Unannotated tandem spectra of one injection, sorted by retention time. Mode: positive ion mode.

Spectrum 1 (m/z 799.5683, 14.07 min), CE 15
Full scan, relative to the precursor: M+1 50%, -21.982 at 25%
799.569 (100), 543.325 (7), 489.355 (5), 628.459 (3), 333.204 (2), 627.463 (2), 184.075 (2), 293.212 (2), 545.343 (2), 544.332 (1), 719.356 (1), 333.214 (1), 583.780 (1), 600.406 (1), 685.007 (1), 784.601 (1), 627.444 (1), 490.355 (1), 589.495 (1), 545.378 (1), 175.074 (1), 749.503 (1)

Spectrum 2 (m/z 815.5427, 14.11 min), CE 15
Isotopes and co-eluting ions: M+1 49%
815.543 (100), 184.073 (30), 86.095 (2), 559.361 (2), 185.074 (2), 86.098 (2), 210.060 (1), 125.001 (1), 466.456 (1), 277.214 (1), 291.196 (1), 797.584 (1), 459.285 (1), 774.686 (1), 673.500 (1), 184.172 (1), 575.268 (1), 239.090 (1), 115.053 (1), 185.081 (1), 559.333 (1), 60.081 (1)

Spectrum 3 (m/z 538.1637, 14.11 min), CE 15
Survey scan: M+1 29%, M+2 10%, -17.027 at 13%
281.051 (100), 282.052 (87), 283.049 (84), 147.066 (32), 328.963 (31), 417.036 (17), 284.049 (15), 326.965 (15), 327.963 (14), 207.033 (13), 343.013 (13), 266.022 (13), 341.016 (12), 221.084 (11), 265.020 (11), 416.038 (10), 148.065 (10), 342.016 (9), 149.046 (9), 223.081 (9), 149.063 (9), 505.110 (8)

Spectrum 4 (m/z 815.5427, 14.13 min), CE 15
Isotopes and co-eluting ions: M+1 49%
815.542 (100), 184.073 (28), 86.097 (2), 593.306 (2), 185.079 (1), 86.100 (1), 559.352 (1), 778.574 (1), 155.110 (1), 701.958 (1), 533.345 (1), 613.941 (1), 559.313 (1), 535.364 (1), 439.379 (1), 673.500 (1), 813.536 (1), 807.076 (1), 535.321 (1), 797.586 (1), 293.213 (1), 627.461 (1)

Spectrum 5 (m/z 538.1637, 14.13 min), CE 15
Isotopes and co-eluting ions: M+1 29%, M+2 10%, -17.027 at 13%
281.052 (100), 283.048 (87), 282.052 (78), 147.066 (33), 327.965 (23), 148.068 (23), 416.039 (20), 417.035 (18), 149.065 (16), 266.021 (16), 328.959 (16), 326.966 (14), 342.017 (13), 248.989 (11), 208.034 (11), 265.019 (11), 343.017 (11), 329.963 (10), 221.087 (10), 221.082 (9), 267.021 (9), 250.984 (8)

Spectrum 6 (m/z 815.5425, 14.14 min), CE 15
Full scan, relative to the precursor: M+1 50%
815.542 (100), 184.074 (29), 86.098 (2), 277.214 (1), 797.600 (1), 125.000 (1), 147.116 (1), 119.089 (1), 629.480 (1), 293.209 (1), 599.348 (1), 640.085 (1), 560.366 (1), 135.118 (1), 177.092 (1), 707.711 (1), 185.078 (1), 74.097 (1), 247.242 (1), 586.089 (1), 559.366 (1), 601.239 (1)

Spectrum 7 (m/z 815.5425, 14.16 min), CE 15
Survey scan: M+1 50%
815.543 (100), 184.073 (28), 185.075 (2), 293.214 (2), 86.097 (2), 121.103 (1), 562.380 (1), 124.997 (1), 812.699 (1), 585.971 (1), 792.333 (1), 353.251 (1), 794.887 (1), 799.588 (1), 629.487 (1), 350.185 (1), 589.487 (1), 595.850 (1), 235.166 (1), 563.355 (1), 541.356 (1), 125.004 (1)

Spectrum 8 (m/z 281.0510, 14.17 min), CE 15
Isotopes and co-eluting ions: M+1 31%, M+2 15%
248.989 (100), 281.048 (43), 160.061 (28), 250.970 (27), 249.986 (27), 143.060 (26), 206.998 (24), 241.071 (22), 209.085 (20), 205.932 (19), 165.071 (18), 241.030 (17), 139.974 (16), 266.023 (15), 198.053 (15), 212.027 (15), 253.981 (14), 202.051 (14), 159.115 (13), 207.187 (13), 179.084 (13), 197.041 (13)

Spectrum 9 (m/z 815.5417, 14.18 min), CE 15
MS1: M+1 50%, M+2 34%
815.544 (100), 184.074 (24), 86.097 (3), 125.000 (2), 731.565 (1), 559.368 (1), 293.209 (1), 69.070 (1), 493.221 (1), 185.983 (1), 581.243 (1), 546.516 (1), 289.219 (1), 533.375 (1), 629.480 (1), 589.470 (1), 759.246 (1), 796.614 (1), 521.417 (1), 707.465 (1), 172.898 (1), 561.918 (1)

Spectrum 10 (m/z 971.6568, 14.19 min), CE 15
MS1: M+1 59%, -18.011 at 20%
971.658 (100), 227.203 (2), 247.205 (1), 969.654 (1), 833.543 (1), 715.522 (1), 616.608 (1), 293.209 (1), 953.677 (1), 715.418 (1), 888.288 (1), 713.453 (1), 916.821 (1), 381.222 (1), 921.654 (1), 407.281 (1), 856.982 (1), 921.528 (1), 969.680 (1), 677.456 (1), 681.432 (1), 777.195 (1)

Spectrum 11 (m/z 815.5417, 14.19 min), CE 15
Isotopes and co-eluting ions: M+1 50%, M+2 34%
815.543 (100), 184.073 (21), 86.097 (2), 559.355 (1), 124.999 (1), 185.079 (1), 729.031 (1), 543.373 (1), 266.261 (1), 674.021 (1), 797.480 (1), 662.479 (1), 458.376 (1), 800.617 (1), 541.319 (1), 520.408 (1), 645.465 (1), 731.489 (1), 797.683 (1), 219.139 (1), 779.571 (1), 311.253 (1)

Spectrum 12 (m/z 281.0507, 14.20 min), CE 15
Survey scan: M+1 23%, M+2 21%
265.022 (100), 266.999 (86), 281.049 (70), 207.031 (59), 266.019 (46), 131.089 (43), 191.118 (41), 263.961 (41), 180.002 (38), 250.969 (37), 251.008 (36), 192.980 (35), 236.848 (35), 255.047 (32), 191.003 (31), 226.050 (31), 163.112 (29), 202.074 (28), 281.054 (28), 213.034 (27), 203.004 (25), 241.068 (25)

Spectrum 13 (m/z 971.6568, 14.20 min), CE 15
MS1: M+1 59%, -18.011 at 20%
971.657 (100), 227.197 (3), 269.187 (1), 886.019 (1), 830.062 (1), 275.199 (1), 264.267 (1), 775.216 (1), 804.578 (1), 115.073 (1), 881.273 (1), 357.190 (1), 661.502 (1), 802.394 (1), 937.085 (1), 854.815 (1), 927.873 (1), 661.455 (1), 951.287 (1), 589.483 (1), 721.243 (1), 744.327 (1)

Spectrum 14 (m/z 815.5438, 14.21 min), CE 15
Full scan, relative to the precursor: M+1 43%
815.543 (100), 184.073 (26), 86.097 (2), 189.145 (1), 293.211 (1), 91.055 (1), 185.075 (1), 277.216 (1), 587.512 (1), 773.336 (1), 93.072 (1), 515.329 (1), 606.648 (1), 135.117 (1), 686.776 (1), 125.002 (1), 543.366 (1), 287.204 (1), 797.586 (1), 264.265 (1), 771.559 (1), 364.219 (1)

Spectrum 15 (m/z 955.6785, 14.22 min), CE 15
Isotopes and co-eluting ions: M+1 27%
955.679 (100), 645.470 (5), 699.437 (5), 627.460 (3), 264.267 (3), 628.458 (2), 555.242 (2), 827.843 (2), 700.442 (2), 645.457 (2), 701.454 (1), 846.674 (1), 643.447 (1), 333.201 (1), 637.297 (1), 705.880 (1), 380.992 (1), 640.492 (1), 914.282 (1), 888.101 (1), 517.364 (1), 351.215 (1)

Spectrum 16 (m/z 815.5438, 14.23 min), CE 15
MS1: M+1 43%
815.543 (100), 184.074 (20), 185.078 (2), 86.098 (1), 293.212 (1), 764.169 (1), 559.358 (1), 293.284 (1), 608.894 (1), 697.607 (1), 798.588 (1), 277.219 (1), 234.810 (1), 561.333 (1), 799.608 (1), 520.408 (1), 195.103 (1), 731.307 (1), 281.142 (1), 563.339 (1), 679.875 (1), 707.076 (1)

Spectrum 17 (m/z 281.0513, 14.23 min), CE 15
248.988 (100), 213.042 (61), 265.015 (58), 250.967 (52), 281.052 (38), 267.001 (27), 251.995 (25), 202.048 (25), 241.066 (23), 201.038 (22), 205.019 (21), 266.990 (20), 178.076 (19), 254.110 (18), 175.009 (15), 207.024 (14), 116.074 (13), 190.999 (13), 267.011 (13), 222.935 (12), 249.986 (12), 269.065 (12)

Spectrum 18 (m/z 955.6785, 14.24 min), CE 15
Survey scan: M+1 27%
955.677 (100), 645.475 (4), 699.447 (4), 264.266 (2), 627.454 (2), 543.368 (1), 939.705 (1), 85.914 (1), 411.145 (1), 646.472 (1), 614.631 (1), 521.299 (1), 938.687 (1), 351.210 (1), 696.921 (1), 871.432 (1), 829.486 (1), 627.466 (1), 702.455 (1), 895.327 (1), 891.538 (1), 644.532 (1)

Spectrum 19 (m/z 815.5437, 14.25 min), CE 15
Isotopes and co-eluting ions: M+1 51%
815.543 (100), 184.074 (26), 86.097 (2), 185.077 (2), 561.376 (1), 783.327 (1), 125.001 (1), 798.605 (1), 767.796 (1), 643.433 (1), 314.276 (1), 722.172 (1), 533.331 (1), 798.553 (1), 660.548 (1), 474.995 (1), 715.598 (1), 559.354 (1), 481.374 (1), 681.906 (1), 455.991 (1), 773.526 (1)

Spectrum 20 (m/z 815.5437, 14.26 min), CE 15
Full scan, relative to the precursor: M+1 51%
815.543 (100), 184.074 (24), 125.001 (2), 86.096 (1), 561.370 (1), 185.077 (1), 738.237 (1), 559.301 (1), 558.344 (1), 535.390 (1), 632.421 (1), 768.936 (1), 677.433 (1), 744.632 (1), 486.375 (1), 481.127 (1), 683.250 (1), 505.353 (1), 505.390 (1), 532.340 (1), 629.470 (1), 297.191 (1)

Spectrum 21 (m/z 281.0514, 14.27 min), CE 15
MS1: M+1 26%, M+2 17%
248.990 (100), 250.966 (73), 207.016 (45), 267.000 (33), 205.017 (32), 205.021 (30), 281.055 (29), 265.019 (28), 222.936 (25), 201.116 (25), 179.000 (23), 252.968 (23), 203.001 (20), 266.020 (20), 133.014 (19), 211.051 (19), 210.077 (18), 210.995 (18), 199.082 (18), 191.001 (17), 91.055 (16), 221.128 (16)

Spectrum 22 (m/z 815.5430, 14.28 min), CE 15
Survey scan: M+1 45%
815.543 (100), 184.073 (26), 185.077 (1), 125.000 (1), 799.598 (1), 679.552 (1), 678.481 (1), 86.096 (1), 775.484 (1), 489.355 (1), 703.548 (1), 729.312 (1), 293.211 (1), 559.317 (1), 367.244 (1), 774.565 (1), 751.421 (1), 495.785 (1), 596.821 (1), 278.283 (1), 646.463 (1), 166.062 (1)

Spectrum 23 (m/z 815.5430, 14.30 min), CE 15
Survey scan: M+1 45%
815.543 (100), 184.074 (28), 125.000 (2), 293.212 (1), 561.375 (1), 673.502 (1), 185.075 (1), 86.096 (1), 144.095 (1), 191.177 (1), 799.575 (1), 81.070 (1), 558.308 (1), 339.291 (1), 430.195 (1), 60.081 (1), 586.799 (1), 754.435 (1), 98.988 (1), 607.721 (1), 490.107 (1), 467.315 (1)

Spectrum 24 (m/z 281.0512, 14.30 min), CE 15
248.989 (100), 265.020 (57), 241.068 (55), 191.002 (39), 238.168 (36), 193.104 (34), 237.083 (33), 266.998 (31), 202.045 (30), 157.064 (26), 160.087 (22), 174.058 (22), 205.017 (22), 281.052 (22), 250.978 (22), 178.968 (21), 208.000 (21), 233.113 (20), 162.133 (20), 172.860 (19), 201.045 (19), 150.075 (18)

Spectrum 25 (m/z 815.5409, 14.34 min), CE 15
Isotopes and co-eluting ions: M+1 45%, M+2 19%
815.544 (100), 184.073 (27), 86.097 (3), 526.566 (2), 219.242 (2), 537.442 (1), 185.077 (1), 554.884 (1), 561.381 (1), 589.495 (1), 113.059 (1), 532.475 (1), 736.651 (1), 687.221 (1), 560.369 (1), 671.746 (1), 239.146 (1), 603.212 (1), 606.388 (1), 739.450 (1), 279.235 (1), 799.562 (1)

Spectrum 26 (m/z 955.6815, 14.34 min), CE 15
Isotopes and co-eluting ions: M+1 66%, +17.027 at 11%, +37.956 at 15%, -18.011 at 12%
955.678 (100), 699.445 (5), 645.473 (3), 264.270 (3), 162.206 (2), 517.221 (2), 627.461 (2), 702.048 (2), 951.381 (1), 737.406 (1), 919.018 (1), 572.898 (1), 645.451 (1), 748.394 (1), 629.472 (1), 510.578 (1), 628.453 (1), 867.205 (1), 351.214 (1), 924.828 (1), 577.047 (1), 700.438 (1)

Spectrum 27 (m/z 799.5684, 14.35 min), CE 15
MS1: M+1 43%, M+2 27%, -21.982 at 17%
799.566 (100), 627.462 (8), 543.330 (7), 333.204 (3), 374.131 (3), 628.454 (2), 489.352 (2), 545.338 (1), 743.049 (1), 629.477 (1), 490.361 (1), 716.288 (1), 629.465 (1), 306.160 (1), 739.710 (1), 733.127 (1), 735.417 (1), 544.332 (1), 667.934 (1), 331.265 (1), 549.125 (1), 547.361 (1)

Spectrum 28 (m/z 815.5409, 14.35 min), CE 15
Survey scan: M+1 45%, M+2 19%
815.544 (100), 184.074 (26), 86.097 (2), 125.000 (2), 185.077 (2), 293.212 (1), 104.107 (1), 319.213 (1), 353.227 (1), 715.013 (1), 432.520 (1), 601.768 (1), 279.342 (1), 533.313 (1), 772.581 (1), 247.208 (1), 559.364 (1), 447.157 (1), 692.681 (1), 239.095 (1), 472.494 (1), 797.583 (1)

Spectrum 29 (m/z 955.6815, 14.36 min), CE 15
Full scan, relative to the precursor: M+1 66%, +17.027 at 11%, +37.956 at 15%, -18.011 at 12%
955.681 (100), 645.464 (2), 701.451 (2), 699.447 (2), 799.567 (2), 627.460 (1), 352.213 (1), 333.200 (1), 365.683 (1), 700.443 (1), 645.480 (1), 210.040 (1), 677.109 (1), 351.215 (1), 215.131 (1), 698.429 (1), 689.083 (1), 606.674 (1), 335.214 (1), 353.230 (1), 647.052 (1), 775.709 (1)

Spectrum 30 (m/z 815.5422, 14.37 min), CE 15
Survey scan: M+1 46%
815.542 (100), 184.074 (31), 125.000 (3), 86.098 (2), 656.874 (2), 184.995 (2), 185.076 (2), 425.083 (1), 251.272 (1), 530.188 (1), 207.212 (1), 351.217 (1), 184.134 (1), 639.783 (1), 693.104 (1), 738.837 (1), 517.009 (1), 251.143 (1), 759.243 (1), 797.577 (1), 799.426 (1), 680.013 (1)

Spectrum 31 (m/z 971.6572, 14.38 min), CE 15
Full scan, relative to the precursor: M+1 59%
971.657 (100), 256.850 (2), 910.386 (2), 227.201 (1), 883.014 (1), 473.842 (1), 923.798 (1), 822.140 (1), 587.734 (1), 599.080 (1), 109.103 (1), 811.687 (1), 266.732 (1), 632.649 (1), 903.098 (1), 647.414 (1), 658.854 (1), 956.725 (1), 636.373 (1), 643.423 (1), 662.139 (1), 761.925 (1)

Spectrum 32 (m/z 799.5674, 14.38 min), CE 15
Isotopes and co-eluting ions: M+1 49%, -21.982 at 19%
799.568 (100), 627.466 (5), 543.334 (4), 543.323 (3), 627.449 (3), 333.201 (3), 628.461 (2), 629.467 (2), 333.210 (2), 545.343 (1), 489.352 (1), 184.075 (1), 293.211 (1), 766.266 (1), 612.245 (1), 91.055 (1), 467.371 (1), 151.112 (1), 783.578 (1), 124.999 (1), 763.794 (1), 544.373 (1)

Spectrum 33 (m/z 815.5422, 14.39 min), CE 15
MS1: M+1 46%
815.544 (100), 184.074 (36), 185.078 (5), 86.098 (5), 559.361 (2), 351.215 (1), 531.928 (1), 636.339 (1), 699.615 (1), 662.100 (1), 111.042 (1), 717.440 (1), 345.824 (1), 781.644 (1), 553.410 (1)

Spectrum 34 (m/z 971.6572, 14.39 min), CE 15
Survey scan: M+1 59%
971.659 (100), 814.154 (2), 953.893 (1), 674.970 (1), 623.984 (1), 953.666 (1), 227.201 (1), 788.823 (1), 792.627 (1), 671.427 (1), 891.828 (1), 898.787 (1), 921.685 (1), 918.167 (1), 873.601 (1), 911.543 (1), 926.227 (1), 963.493 (1), 628.607 (1), 833.563 (1), 891.515 (1), 809.438 (1)

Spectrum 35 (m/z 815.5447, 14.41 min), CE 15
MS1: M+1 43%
815.543 (100), 184.073 (37), 86.097 (3), 769.546 (2), 292.087 (2), 747.918 (2), 791.241 (2), 124.999 (2), 561.385 (2), 212.808 (1), 291.195 (1), 810.430 (1), 760.872 (1), 185.078 (1), 289.269 (1), 695.574 (1), 405.238 (1), 136.076 (1), 802.262 (1), 800.554 (1), 565.795 (1), 790.189 (1)

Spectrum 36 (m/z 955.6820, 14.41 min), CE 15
955.682 (100), 645.470 (5), 949.477 (4), 699.445 (4), 628.462 (3), 953.463 (3), 878.825 (3), 949.171 (2), 934.685 (2), 938.689 (2), 947.044 (2), 646.477 (2), 912.899 (2), 678.446 (2), 936.450 (2), 927.339 (1), 893.994 (1), 396.121 (1), 916.777 (1), 936.766 (1), 627.463 (1), 627.450 (1)

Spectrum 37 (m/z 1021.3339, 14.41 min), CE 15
1021.321 (100), 1019.364 (29), 1018.560 (24), 1017.683 (23), 999.825 (18), 988.213 (18), 1004.312 (17), 1015.692 (17), 956.750 (17), 1006.542 (17), 1019.688 (16), 1017.518 (15), 1004.543 (15), 1019.784 (15), 1019.740 (14), 984.086 (14), 1019.524 (14), 940.792 (14), 890.525 (14), 1019.815 (13), 1002.726 (13), 298.320 (13)

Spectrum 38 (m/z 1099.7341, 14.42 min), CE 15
1099.734 (100), 1097.802 (26), 1097.568 (22), 1097.116 (20), 1097.960 (18), 1097.531 (15), 1096.848 (15), 1094.795 (14), 1088.365 (12), 890.021 (12), 1095.528 (12), 1021.677 (12), 1062.086 (11), 975.634 (11), 1097.346 (11), 1089.155 (11), 998.716 (10), 1097.611 (10), 1096.603 (10), 1022.527 (10), 1097.473 (10)

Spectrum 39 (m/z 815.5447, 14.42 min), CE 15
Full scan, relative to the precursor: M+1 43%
815.543 (100), 184.073 (41), 86.097 (5), 125.001 (2), 629.468 (2), 561.340 (1), 185.076 (1), 800.064 (1), 105.111 (1), 259.138 (1), 219.097 (1), 535.365 (1), 554.284 (1), 698.471 (1), 710.136 (1), 799.692 (1)

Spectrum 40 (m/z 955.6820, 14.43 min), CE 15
955.684 (100), 954.168 (4), 952.979 (3), 627.458 (3), 645.469 (2), 935.141 (2), 945.741 (2), 945.360 (1), 904.963 (1), 906.456 (1), 954.031 (1), 944.833 (1), 954.117 (1), 953.231 (1), 700.452 (1), 940.851 (1), 815.759 (1), 699.453 (1), 951.312 (1), 864.503 (1), 932.828 (1), 870.197 (1)

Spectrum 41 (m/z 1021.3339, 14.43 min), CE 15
1021.324 (100), 717.430 (17), 1018.676 (17), 1015.216 (14), 1019.670 (13), 1019.380 (12), 1008.035 (12), 1004.120 (12), 1019.742 (11), 1012.283 (11), 1009.245 (11), 1019.495 (10), 1014.421 (10), 1008.821 (10), 984.550 (9), 998.051 (9), 1018.922 (9), 631.404 (9), 1004.457 (9), 940.547 (9), 1019.109 (9), 1019.071 (8)

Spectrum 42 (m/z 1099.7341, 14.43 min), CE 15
1099.733 (100), 1087.723 (39), 1097.620 (31), 1097.773 (30), 1091.479 (27), 1023.900 (25), 1033.853 (25), 824.995 (24), 1098.187 (24), 1093.367 (23), 1098.049 (22), 1048.590 (22), 774.474 (22), 1057.400 (22), 717.932 (22), 717.431 (22), 1097.974 (21), 941.034 (21), 129.104 (21), 1048.084 (20), 1085.170 (20)

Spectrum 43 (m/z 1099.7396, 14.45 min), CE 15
1099.729 (100), 1087.173 (16), 909.655 (16), 717.432 (15), 1097.438 (15), 824.500 (14), 1097.495 (13), 1090.896 (13), 1097.886 (13), 1096.803 (12), 1095.648 (12), 1097.165 (11), 1072.280 (11), 1096.510 (11), 1039.573 (10), 1088.672 (10), 1097.862 (10), 824.995 (9)

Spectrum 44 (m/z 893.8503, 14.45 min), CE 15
893.851 (100), 129.102 (90), 84.080 (85), 824.496 (78), 717.425 (59), 824.999 (57), 890.143 (55), 631.908 (55), 882.081 (50), 717.937 (49), 891.016 (47), 890.033 (45), 891.894 (45), 886.638 (44), 820.287 (43), 891.774 (43), 86.096 (43), 859.231 (41), 892.048 (41), 885.717 (40), 891.841 (40), 890.509 (40)

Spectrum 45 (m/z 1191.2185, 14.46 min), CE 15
1191.208 (100), 1189.552 (16), 1186.245 (16), 1189.055 (13), 894.101 (12), 1189.390 (11), 1189.490 (11), 1189.227 (11), 1187.215 (11), 1188.505 (10), 1184.905 (10), 1186.658 (10), 1188.232 (10), 1186.362 (10), 1188.360 (9)

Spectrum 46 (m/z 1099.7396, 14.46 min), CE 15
1099.730 (100), 717.432 (14), 824.498 (12), 1048.084 (11), 1098.073 (11), 1098.111 (11), 1095.306 (10), 1097.486 (9), 1094.659 (9), 1048.588 (8), 824.999 (8), 1097.334 (8), 1096.380 (8), 1094.607 (8), 953.502 (8), 1095.041 (7), 1097.105 (7), 1089.465 (7), 1086.658 (7)

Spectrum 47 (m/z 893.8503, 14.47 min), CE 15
129.102 (100), 825.501 (92), 879.475 (88), 824.497 (85), 891.659 (75), 717.430 (75), 892.163 (71), 120.082 (69), 890.208 (69), 84.081 (66), 893.853 (65), 824.997 (62), 870.793 (60), 882.210 (59), 574.863 (58), 884.260 (57), 891.595 (55), 879.678 (55), 890.787 (53), 891.922 (53), 891.011 (51), 631.406 (48)

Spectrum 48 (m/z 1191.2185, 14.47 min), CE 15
1191.207 (100), 1048.588 (16), 824.490 (13), 1189.444 (12), 1188.620 (12), 894.601 (12), 1186.690 (12), 1189.106 (12), 1188.800 (11), 1189.322 (10), 1189.265 (10), 1048.083 (10), 1189.204 (10), 1187.997 (10), 631.403 (10), 1189.567 (10), 1189.159 (10), 890.011 (10), 932.527 (9), 1187.632 (9)

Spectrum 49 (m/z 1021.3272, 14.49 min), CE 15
1021.321 (100), 717.433 (14), 824.496 (13), 1018.678 (12), 631.411 (9), 717.934 (9), 890.016 (9), 1018.544 (9), 824.996 (8), 773.974 (8), 1019.455 (7), 998.067 (7), 941.042 (7), 825.503 (7), 1007.603 (7), 129.102 (7), 1019.667 (7), 890.514 (6)

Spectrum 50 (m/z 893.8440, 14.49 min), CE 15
129.103 (100), 893.846 (98), 717.435 (62), 824.997 (58), 120.081 (53), 84.081 (53), 880.833 (52), 890.518 (51), 717.935 (49), 891.534 (46), 824.496 (45), 891.595 (44), 891.850 (43), 890.023 (42), 890.569 (40), 86.097 (38), 718.430 (36), 774.479 (35), 825.503 (34), 869.861 (33), 699.730 (32), 891.741 (32)

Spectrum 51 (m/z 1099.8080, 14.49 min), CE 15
1099.810 (100), 1096.718 (9), 1098.042 (8), 824.496 (7), 1048.589 (7), 1098.249 (7), 1092.053 (7), 825.005 (7), 1048.086 (7), 1098.194 (6), 1098.092 (6), 1097.595 (6)

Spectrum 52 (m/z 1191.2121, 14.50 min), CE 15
1191.206 (100), 1191.228 (51), 1189.541 (22), 1188.636 (20), 1048.085 (19), 1189.405 (18), 1189.689 (17), 1048.596 (17), 1189.043 (16), 1188.694 (16), 1185.245 (15), 631.404 (15), 890.018 (14), 1099.443 (14), 1185.004 (14)

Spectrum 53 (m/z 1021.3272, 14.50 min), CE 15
1021.323 (100), 824.496 (16), 1019.276 (16), 824.999 (14), 1012.382 (12), 825.498 (11), 890.521 (11), 717.433 (10), 852.525 (10), 631.409 (10), 1018.362 (10), 1013.228 (9), 1019.483 (9), 774.472 (9), 574.865 (8), 994.176 (8), 773.968 (8)

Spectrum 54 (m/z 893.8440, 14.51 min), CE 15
84.081 (100), 717.434 (95), 824.502 (93), 893.845 (87), 129.103 (79), 717.933 (77), 861.875 (52), 824.992 (50), 699.389 (48), 574.864 (45), 889.401 (45), 773.972 (44), 120.081 (42), 774.476 (42), 86.097 (41), 342.131 (41), 891.831 (40), 631.408 (40), 862.957 (38), 84.044 (36), 861.789 (35), 575.364 (35)

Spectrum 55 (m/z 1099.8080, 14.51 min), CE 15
1099.809 (100), 1098.032 (10), 1088.657 (9), 1097.085 (9), 824.502 (8), 1096.936 (8), 1098.107 (7), 1096.779 (7), 717.430 (6), 129.103 (6), 1097.585 (6), 1049.086 (6), 631.409 (6), 941.037 (5), 1096.206 (5), 825.003 (5), 1097.694 (5), 1049.585 (5), 998.055 (5), 1093.545 (5), 1097.801 (5)

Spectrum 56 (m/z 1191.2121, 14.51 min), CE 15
1191.210 (100), 1096.923 (22), 1099.806 (17), 1048.085 (17), 1048.585 (16), 1189.140 (16), 1187.806 (16), 1180.497 (15), 1180.027 (12), 1189.495 (12), 1189.708 (12), 1188.579 (12), 1188.221 (11), 1169.861 (11), 1170.098 (11)

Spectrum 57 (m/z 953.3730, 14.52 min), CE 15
953.367 (100), 824.494 (40), 933.686 (35), 950.772 (34), 717.430 (33), 129.103 (30), 284.121 (29), 814.139 (28), 939.472 (28), 945.687 (27), 951.317 (27), 825.006 (26), 86.097 (26), 895.479 (25), 917.364 (25), 774.476 (25), 717.931 (25), 120.081 (25), 894.224 (24), 631.404 (24), 897.724 (23), 808.604 (22)

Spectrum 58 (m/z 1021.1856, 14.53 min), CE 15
1021.181 (100), 129.103 (32), 1019.113 (26), 1008.959 (25), 1019.082 (23), 825.000 (22), 824.496 (20), 913.964 (19), 890.017 (19), 825.496 (18), 988.541 (18), 1008.189 (18), 1009.452 (18), 1019.318 (17), 890.509 (16), 1010.841 (15), 965.427 (15), 1008.164 (15), 717.433 (14), 1005.987 (14), 1007.524 (14), 1018.970 (14)

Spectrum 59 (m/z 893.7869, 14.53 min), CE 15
824.492 (100), 717.431 (91), 129.103 (89), 824.994 (87), 890.511 (83), 86.096 (79), 84.081 (77), 891.350 (72), 717.929 (71), 575.366 (62), 120.082 (60), 773.971 (60), 891.238 (59), 883.991 (53), 892.034 (50), 891.973 (49), 890.043 (47), 883.151 (46), 825.490 (46), 866.134 (45), 831.239 (42), 891.519 (42)

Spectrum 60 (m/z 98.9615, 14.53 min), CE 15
88.276 (100), 93.579 (58)

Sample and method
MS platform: Waters SYNAPT G2-S
